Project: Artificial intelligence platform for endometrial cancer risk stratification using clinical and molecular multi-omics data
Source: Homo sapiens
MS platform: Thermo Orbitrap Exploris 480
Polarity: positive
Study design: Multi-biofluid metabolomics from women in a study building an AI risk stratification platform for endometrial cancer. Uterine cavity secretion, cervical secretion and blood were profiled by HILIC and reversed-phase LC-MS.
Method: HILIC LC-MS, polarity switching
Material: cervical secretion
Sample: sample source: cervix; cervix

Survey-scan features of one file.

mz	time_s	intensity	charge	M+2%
272.259	35	1.8e7	-	-
502.373	35	1.5e7	1	-
432.238	35	1.2e7	1	-
295.227	35	8.4e6	1	-
123.080	35	5.1e6	-	-
295.118	35	4.8e6	-	-
510.436	35	4.6e6	-	-
280.264	35	1.8e8	1	2
263.237	35	5.2e7	1	-
482.405	35	4.1e7	1	-
468.389	35	3.6e7	1	-
254.248	35	1.8e7	1	-
180.102	35	1.6e7	-	-
320.256	35	1.5e7	1	-
120.081	35	1.3e7	-	-
385.274	35	8.6e6	1	-
283.175	35	6.5e6	-	-
451.363	35	6.2e6	-	-
319.274	35	6.2e6	-	-
345.221	35	4.6e6	-	-
352.307	36	3.2e7	1	-
171.149	36	3.1e7	1	-
546.400	36	2.4e7	1	-
228.196	36	1.1e7	1	-
558.421	36	8.5e6	-	-
440.358	36	7.4e6	-	-
596.509	36	5.5e6	-	-
541.394	36	5.4e6	-	-
526.431	37	6.0e7	1	8
442.337	37	4.3e7	1	-
540.447	37	3.3e7	1	-
255.207	37	3.0e7	1	-
425.311	37	2.4e7	1	-
478.410	37	1.1e7	1	-
412.327	37	1.1e7	1	-
291.243	37	9.2e6	-	-
483.353	37	9.0e6	1	-
640.535	37	8.1e6	1	-
245.186	37	7.8e6	-	-
164.074	37	7.0e6	-	-
